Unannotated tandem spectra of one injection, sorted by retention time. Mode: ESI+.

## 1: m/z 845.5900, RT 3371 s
[217.0930, 11] | [219.1201, 36] | [346.1638, 22] | [564.3739, 100] | [576.3554, 16] | [632.3259, 64] | [688.5050, 9] | [782.7059, 7] | [789.5557, 6] | [827.6500, 9]

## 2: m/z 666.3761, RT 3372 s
[271.2086, 7] | [279.1175, 8] | [335.1806, 11] | [433.1591, 5] | [453.1275, 6] | [509.1904, 37] | [565.2541, 15] | [621.3167, 100]

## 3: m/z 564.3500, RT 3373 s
[219.1765, 100] | [260.1672, 27] | [346.1798, 32]

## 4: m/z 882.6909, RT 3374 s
[581.6610, 42] | [609.6606, 50] | [627.7987, 41] | [664.3582, 56] | [797.6747, 46] | [822.6630, 100] | [824.6774, 52] | [847.6643, 50] | [864.7219, 49] | [865.5333, 95]

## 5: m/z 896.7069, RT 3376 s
[601.7089, 48] | [642.6083, 27] | [651.7384, 21] | [658.4463, 19] | [663.6106, 30] | [678.4452, 81] | [685.6084, 44] | [769.3260, 22] | [840.5149, 22] | [879.3489, 100]

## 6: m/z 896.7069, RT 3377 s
[255.2614, 21] | [311.3741, 41] | [552.4480, 22] | [582.9464, 25] | [615.4416, 38] | [763.5693, 23] | [840.5144, 64] | [878.6824, 75] | [879.7598, 69] | [896.7014, 100]

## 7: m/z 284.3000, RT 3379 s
[158.1125, 7] | [172.1387, 6] | [200.2163, 5] | [214.2177, 4] | [222.9667, 4] | [247.2362, 7] | [248.2745, 17] | [249.1954, 49] | [266.1611, 35] | [267.2867, 100]

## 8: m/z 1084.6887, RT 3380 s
[309.2724, 24] | [723.6047, 12] | [767.5209, 100] | [769.8044, 8] | [905.7117, 13] | [955.7034, 13] | [1011.5593, 34] | [1049.9724, 21] | [1067.0469, 23] | [1067.7921, 45]

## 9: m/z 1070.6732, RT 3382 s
[539.4097, 13] | [773.8650, 14] | [816.3732, 12] | [869.5507, 14] | [1010.0427, 15] | [1014.7026, 100] | [1028.8610, 13] | [1036.1260, 13] | [1052.9481, 23] | [1053.9253, 25]

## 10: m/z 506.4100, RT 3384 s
[418.1128, 10] | [433.3798, 9] | [446.8101, 10] | [447.4991, 68] | [451.2605, 12] | [461.5471, 23] | [471.4482, 13] | [478.3301, 19] | [488.5096, 100] | [489.5040, 92]

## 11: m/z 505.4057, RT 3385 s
[240.2348, 8] | [375.4061, 6] | [417.3284, 10] | [433.5244, 10] | [447.3872, 6] | [449.4829, 6] | [461.5286, 28] | [469.7573, 18] | [487.5518, 100] | [488.3431, 77]

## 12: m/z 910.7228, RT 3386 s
[283.0684, 44] | [283.9945, 47] | [472.2066, 33] | [553.7473, 34] | [637.6632, 79] | [650.7056, 98] | [691.6392, 61] | [692.5074, 100] | [892.7637, 65] | [893.7137, 53]

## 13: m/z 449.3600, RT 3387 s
[99.1212, 20] | [141.0491, 50] | [142.0908, 42] | [290.1442, 28] | [291.0853, 41] | [297.2154, 29] | [307.1438, 25] | [308.1558, 75] | [309.1256, 94] | [431.4136, 100]

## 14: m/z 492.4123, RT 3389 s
[403.4026, 10] | [421.3831, 22] | [437.1909, 5] | [447.5356, 16] | [448.3470, 100] | [475.4646, 16]

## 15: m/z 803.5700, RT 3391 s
[219.1764, 100] | [220.1799, 67] | [221.1830, 15] | [265.1995, 5] | [304.7708, 5] | [370.7516, 5] | [414.1814, 4] | [436.3555, 5] | [612.2324, 6] | [773.7856, 5]

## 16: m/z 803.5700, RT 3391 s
[203.2101, 7] | [204.2320, 6] | [219.1059, 100] | [220.1261, 87] | [221.1077, 19] | [505.3289, 4] | [729.5541, 6] | [730.5042, 11] | [785.3070, 8] | [786.4673, 46]

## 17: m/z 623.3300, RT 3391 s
[147.1183, 5] | [148.1219, 3] | [239.0492, 2] | [244.9995, 4] | [377.0951, 2] | [378.0981, 3] | [433.1589, 16] | [434.1617, 32] | [435.1648, 14] | [623.3222, 100]

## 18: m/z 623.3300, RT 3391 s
[361.1329, 16] | [416.3821, 5] | [417.1982, 100] | [417.8409, 4] | [433.2025, 8] | [434.2076, 13] | [510.2651, 7] | [511.2765, 9] | [566.3674, 11] | [567.3401, 24]

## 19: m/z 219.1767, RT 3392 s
[95.1302, 5] | [109.0664, 30] | [123.1606, 15] | [141.0627, 100] | [163.1004, 30] | [187.1175, 17] | [201.1277, 26] | [203.1516, 14] | [204.1775, 4]

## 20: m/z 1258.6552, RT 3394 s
[916.0573, 36] | [963.7273, 37] | [1072.0166, 23] | [1073.0642, 47] | [1073.7559, 87] | [1129.6956, 100] | [1170.1465, 26] | [1185.0319, 54] | [1185.8766, 22] | [1241.1276, 23]

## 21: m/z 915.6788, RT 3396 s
[469.3332, 100] | [709.6008, 7] | [803.4315, 6] | [825.1481, 8] | [830.7346, 9] | [854.3965, 6] | [857.5330, 24] | [859.5157, 7] | [875.6575, 14] | [897.6368, 19]

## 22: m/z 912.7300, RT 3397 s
[283.2216, 65] | [616.0659, 29] | [620.0343, 29] | [656.8784, 37] | [657.6180, 33] | [713.1162, 43] | [839.6864, 31] | [856.5192, 75] | [876.6903, 33] | [894.8995, 100]

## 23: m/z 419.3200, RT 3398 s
[127.1351, 41] | [148.9961, 65] | [261.1994, 15] | [275.0869, 100] | [289.1334, 11] | [293.0712, 17] | [362.1911, 10] | [363.1924, 33] | [383.3814, 9] | [401.3467, 57]

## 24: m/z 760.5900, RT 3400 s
[184.0177, 100] | [314.2953, 10] | [315.3260, 3] | [508.1947, 3]

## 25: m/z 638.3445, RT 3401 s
[282.9878, 6] | [293.2216, 7] | [394.0937, 7] | [417.4315, 7] | [447.3500, 8] | [525.1817, 8] | [526.1898, 25] | [581.2460, 13] | [582.2512, 100] | [614.2131, 7]

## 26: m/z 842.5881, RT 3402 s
[183.9629, 38] | [298.2465, 24] | [487.2585, 28] | [702.5090, 38] | [787.3555, 92] | [801.4554, 31] | [806.2915, 27] | [807.7734, 42] | [824.4584, 100] | [825.5154, 43]

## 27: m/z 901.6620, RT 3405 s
[311.3447, 40] | [455.4497, 83] | [469.3558, 39] | [602.6317, 65] | [603.6250, 56] | [729.4735, 39] | [843.5186, 31] | [845.4431, 100] | [883.5267, 77] | [884.9170, 48]

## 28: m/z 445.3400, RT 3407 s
[83.0745, 11] | [85.0826, 15] | [139.0555, 100] | [141.0535, 54] | [287.0552, 55] | [289.1472, 78] | [305.1459, 16] | [307.1464, 85] | [427.4110, 30] | [429.0380, 52]

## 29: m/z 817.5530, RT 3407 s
[116.9696, 8] | [163.1143, 16] | [184.0753, 79] | [185.0796, 11] | [195.0385, 19] | [199.0857, 6] | [219.1765, 100] | [220.1798, 13] | [645.4975, 6] | [806.8598, 6]

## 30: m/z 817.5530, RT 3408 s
[184.0815, 12] | [219.1085, 100] | [220.1417, 28] | [576.2159, 36] | [632.3377, 41] | [688.3937, 80] | [743.3949, 11] | [744.5687, 63] | [799.4368, 21] | [800.6265, 24]

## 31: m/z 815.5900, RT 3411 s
[184.0423, 9] | [194.9872, 17] | [219.1602, 100] | [233.1592, 30] | [609.2754, 15] | [621.4507, 18] | [630.5699, 9] | [742.5509, 28] | [797.6925, 11] | [798.5837, 28]

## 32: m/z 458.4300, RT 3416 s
[156.1401, 5] | [174.1508, 62] | [325.3137, 30] | [440.4148, 4] | [458.4253, 100]

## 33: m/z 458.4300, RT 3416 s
[156.1087, 4] | [174.1263, 61] | [325.3358, 100] | [326.2117, 8] | [394.2582, 3] | [402.1561, 7] | [440.4497, 11]

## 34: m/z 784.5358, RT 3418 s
[184.0578, 100] | [565.4470, 9] | [566.4180, 10] | [643.6613, 4] | [658.4884, 4] | [725.5499, 6] | [728.6183, 12] | [766.5131, 11] | [767.6573, 12] | [769.5653, 4]

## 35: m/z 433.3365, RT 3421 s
[98.9853, 5] | [149.0250, 100] | [245.0013, 7] | [321.0320, 5] | [377.0959, 9]

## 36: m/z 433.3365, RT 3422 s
[99.0622, 16] | [127.0577, 50] | [141.0674, 54] | [148.9742, 41] | [275.0871, 100] | [289.0964, 94] | [293.1613, 22] | [307.1552, 21] | [377.0657, 21] | [415.4037, 19]

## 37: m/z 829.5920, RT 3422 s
[184.0504, 4] | [203.2334, 6] | [219.1503, 100] | [311.3501, 7] | [769.5903, 5] | [770.6407, 4] | [773.4614, 5] | [810.6818, 5] | [811.7708, 12] | [812.5813, 6]

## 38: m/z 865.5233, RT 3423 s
[181.0279, 5] | [313.1231, 11] | [369.1865, 14] | [391.2284, 14] | [487.1336, 3] | [523.3240, 8] | [543.1968, 46] | [579.3876, 100] | [599.2597, 78] | [655.3224, 39]

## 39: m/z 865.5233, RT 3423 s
[579.4521, 100] | [599.3211, 14] | [655.3837, 23] | [809.4949, 28]

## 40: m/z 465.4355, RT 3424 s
[111.0987, 4] | [283.2196, 3] | [297.2410, 5] | [357.3474, 6] | [375.3477, 63] | [391.4468, 4] | [393.3385, 100] | [394.0197, 3] | [411.3698, 12] | [447.4151, 6]

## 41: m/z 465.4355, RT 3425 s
[111.0993, 3] | [283.2588, 3] | [295.2686, 3] | [297.2899, 4] | [357.3542, 6] | [375.3778, 56] | [391.4579, 4] | [393.3644, 100] | [411.3600, 12] | [447.4024, 6]

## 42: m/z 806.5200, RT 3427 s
[184.1088, 15] | [241.1152, 7] | [370.2008, 52] | [535.4971, 3] | [588.3684, 100] | [589.3880, 11]

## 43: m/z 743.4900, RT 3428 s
[184.0755, 4] | [227.2145, 6] | [228.2180, 5] | [325.3248, 70] | [326.3282, 100] | [327.3313, 52]

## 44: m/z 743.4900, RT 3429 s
[227.1620, 5] | [228.1888, 4] | [325.3137, 68] | [326.3268, 100] | [327.3213, 54] | [602.5936, 4] | [624.4688, 6]

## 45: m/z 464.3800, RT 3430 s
[264.3187, 6] | [404.4285, 6] | [408.4106, 12] | [417.4908, 6] | [418.6660, 8] | [419.4290, 24] | [428.5208, 9] | [436.4984, 16] | [446.4232, 100] | [447.3702, 27]

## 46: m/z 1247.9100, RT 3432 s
[719.4587, 18] | [799.0339, 17] | [805.6184, 100] | [806.5822, 29] | [954.6317, 28] | [969.7750, 52] | [1025.7853, 25] | [1026.8354, 31] | [1191.7578, 60] | [1203.9487, 36]

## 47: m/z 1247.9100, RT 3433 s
[719.4529, 19] | [805.5168, 100] | [955.8250, 10] | [969.5793, 14] | [970.5684, 11] | [1041.7173, 16] | [1191.7231, 39] | [1192.8340, 22] | [1203.8674, 39] | [1205.8392, 12]

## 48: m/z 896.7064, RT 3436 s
[311.2848, 67] | [463.4512, 55] | [509.4562, 89] | [599.6848, 69] | [614.4709, 63] | [615.3593, 63] | [678.2655, 56] | [811.6301, 62] | [878.4955, 82] | [879.6328, 100]

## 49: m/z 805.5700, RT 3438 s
[152.0084, 26] | [219.1767, 20] | [241.1592, 18] | [370.1781, 100] | [588.3477, 77]

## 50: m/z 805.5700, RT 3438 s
[219.1407, 10] | [220.1327, 14] | [221.1286, 8] | [241.0988, 8] | [370.1672, 53] | [588.3794, 100] | [788.5641, 8]

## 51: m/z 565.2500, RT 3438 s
[223.0544, 6] | [271.2088, 5] | [279.1174, 5] | [281.2983, 23] | [282.2823, 96] | [299.3090, 38] | [309.3297, 21] | [310.3138, 100] | [327.3403, 36] | [509.1909, 6]

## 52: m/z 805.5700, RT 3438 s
[219.1390, 3] | [220.1440, 4] | [241.1147, 8] | [370.1736, 52] | [588.3651, 100]

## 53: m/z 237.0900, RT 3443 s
[116.9694, 100] | [134.9801, 13] | [152.9908, 4] | [195.0383, 71]

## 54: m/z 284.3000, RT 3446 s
[158.1393, 8] | [165.1676, 6] | [178.0718, 9] | [200.1483, 6] | [228.2274, 7] | [247.2393, 6] | [249.2670, 51] | [256.2427, 10] | [266.2888, 26] | [267.2072, 100]

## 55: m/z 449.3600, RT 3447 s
[86.1184, 18] | [100.1392, 15] | [141.1653, 100] | [142.1360, 76] | [143.1310, 17] | [289.2517, 28] | [290.1721, 77] | [291.2077, 92] | [308.2314, 43] | [309.2398, 48]

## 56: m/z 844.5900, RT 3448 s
[563.3629, 9] | [626.4091, 9] | [732.5614, 33] | [787.5850, 7] | [788.5876, 100] | [789.4341, 5] | [809.7162, 15] | [825.7657, 7] | [826.7440, 13] | [827.7078, 10]

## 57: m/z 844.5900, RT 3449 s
[408.2147, 3] | [563.3948, 11] | [601.7455, 3] | [732.5337, 19] | [788.4851, 100] | [805.1901, 3] | [809.7402, 16] | [825.8088, 6] | [826.6652, 9] | [827.6864, 6]

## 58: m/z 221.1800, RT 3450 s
[203.0793, 4] | [204.1250, 100] | [205.1671, 11]

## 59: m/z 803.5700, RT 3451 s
[95.9958, 5] | [219.1768, 100] | [220.1801, 73] | [221.1836, 17] | [416.1616, 5] | [491.0569, 5] | [520.5845, 5] | [617.3292, 5] | [672.3989, 6] | [728.4595, 7]

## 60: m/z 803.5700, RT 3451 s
[203.1664, 6] | [204.1811, 5] | [219.1676, 100] | [220.1795, 79] | [221.1672, 21] | [729.2694, 4] | [730.3973, 10] | [785.0795, 4] | [785.9657, 11] | [786.6512, 46]

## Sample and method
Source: Mus musculus
Instrument: LTQ Orbitrap Velos
Preparation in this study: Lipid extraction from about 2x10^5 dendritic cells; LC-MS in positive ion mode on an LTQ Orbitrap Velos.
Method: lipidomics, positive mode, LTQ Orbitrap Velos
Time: 24 h
Treatment: mock inoculum
Material: dendritic cells
Title: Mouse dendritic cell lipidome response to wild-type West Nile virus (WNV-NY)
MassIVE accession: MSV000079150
